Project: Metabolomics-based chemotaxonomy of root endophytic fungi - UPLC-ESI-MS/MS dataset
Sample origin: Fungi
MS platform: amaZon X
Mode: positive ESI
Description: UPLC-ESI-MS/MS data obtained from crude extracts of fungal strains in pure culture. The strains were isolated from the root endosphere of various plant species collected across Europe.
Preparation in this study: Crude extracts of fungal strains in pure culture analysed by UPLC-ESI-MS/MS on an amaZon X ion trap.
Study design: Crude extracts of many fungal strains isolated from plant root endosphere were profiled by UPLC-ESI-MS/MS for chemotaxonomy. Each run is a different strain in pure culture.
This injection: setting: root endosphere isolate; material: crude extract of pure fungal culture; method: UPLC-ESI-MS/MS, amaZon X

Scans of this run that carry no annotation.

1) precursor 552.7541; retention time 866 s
252.2272:2 264.2144:1 270.2737:2 282.2214:5 283.2343:1 294.3169:1 296.2672:100 297.2980:21 298.2563:2 300.2367:13 301.2601:4 389.1781:1 486.5220:1 501.7406:1 516.4808:1 518.2721:1 534.4960:6 535.1443:3 535.4517:7 542.0233:2

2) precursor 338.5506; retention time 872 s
109.0892:8 114.0564:4 121.1144:9 123.1074:5 124.0675:4 135.1085:8 149.0966:15 163.0789:9 191.1361:9 198.2082:4 205.1272:7 212.1642:5 219.1396:4 221.1926:7 226.1324:6 265.1501:4 268.2193:6 282.2172:8 303.2874:100 304.2209:27 321.2842:90 322.2728:12

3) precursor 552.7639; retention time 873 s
232.0326:4 282.3467:8 295.1220:4 296.2654:100 297.2759:15 298.2610:13 299.2392:2 300.2282:19 301.2408:4 312.1959:2 314.1126:3 327.0867:3 453.1409:2 457.4696:2 509.3959:2 516.3913:3 533.3401:3 534.4390:12 534.9224:3 535.4950:8 543.3129:7 543.7205:10

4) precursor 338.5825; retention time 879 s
109.1461:8 111.1081:6 121.1430:5 123.0756:7 125.0513:5 135.0990:14 137.1397:4 149.1566:6 151.1670:7 163.1140:5 177.1131:7 205.1443:7 219.1949:7 226.1302:3 233.1374:4 240.1651:6 254.2151:4 282.2643:6 303.2631:86 304.3381:17 321.2465:100 322.2795:26

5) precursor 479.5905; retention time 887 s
197.0618:100 253.0296:9 294.2093:6 305.2840:7 311.0191:12 336.2104:6 337.0531:5 349.0776:9 353.2623:6 359.8037:6 365.1858:7 386.8343:8 407.2461:6 418.2345:6 419.2928:5 427.4283:7 432.2618:6 433.3014:10 459.3438:8 461.3624:8 462.3805:17 463.3157:8

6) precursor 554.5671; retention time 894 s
258.0731:1 264.1834:2 271.2089:1 282.2090:5 296.3632:2 297.2333:1 298.2983:100 299.2959:24 300.2112:17 301.2539:2 430.2405:1 469.3032:1 492.4763:1 506.3488:1 535.1236:1 535.4881:3 536.4846:9 537.4919:1 538.4679:2 539.3557:1 552.3796:2

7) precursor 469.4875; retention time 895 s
210.9823:31 300.7822:42 327.1311:35 328.1341:54 335.1482:62 339.1072:100 340.0754:29 341.0558:34 356.2388:31 358.1509:33 371.3656:30 385.2294:59 393.2417:70 399.2600:67 407.1915:56 413.2486:48 414.2967:29 419.7664:43 420.2159:34 427.2086:36 450.2663:30 451.1608:50

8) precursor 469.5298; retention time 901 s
258.1155:25 270.2076:100 283.1165:51 301.0958:25 319.1155:20 328.0681:30 334.9962:22 336.1468:21 337.1202:32 339.0503:42 341.1861:24 371.1610:24 373.1076:29 378.6779:25 385.2266:25 386.1491:20 407.1160:38 413.2959:21 432.0219:22 435.2383:29 451.2405:51 452.4853:43

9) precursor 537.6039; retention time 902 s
197.0766:16 213.0685:17 253.1790:1 255.1119:100 256.1132:16 263.0220:1 264.1781:1 327.2398:2 341.2308:2 365.2140:2 369.6642:1 388.8353:2 439.2093:2 465.2784:2 479.3867:4 491.2100:8 491.3937:4 492.4312:7 496.1156:1 510.4010:2 520.5280:2 521.2234:1

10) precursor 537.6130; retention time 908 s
197.0945:17 213.0662:9 253.1412:2 255.0989:100 256.0757:13 257.1566:2 271.0364:2 297.1357:2 377.0996:2 471.2679:2 473.3564:3 487.3657:2 491.1216:2 491.4319:4 493.4492:2 496.0783:2 497.0980:9 497.3577:2 518.3500:2 519.3025:3 520.3212:3 521.2852:2

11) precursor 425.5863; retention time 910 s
201.1288:9 215.1659:8 233.1530:8 239.0489:15 244.2137:9 249.0285:9 255.1024:11 259.1628:10 273.1326:10 283.0792:11 301.0753:12 315.0907:9 341.1055:12 355.1755:15 365.1599:41 367.2008:25 379.3035:16 380.1681:11 406.2847:13 406.9259:21 407.3038:100 408.2971:28

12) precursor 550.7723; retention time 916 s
287.1400:5 294.2590:9 295.2047:8 296.2714:15 297.3394:6 298.3410:100 300.3752:5 311.1917:6 331.1565:5 343.2239:10 392.1535:10 393.1493:19 409.0863:5 419.2504:7 465.1933:13 467.1098:7 483.1245:5 493.2892:5 505.3336:19 531.3334:5 532.2866:5 533.4266:9
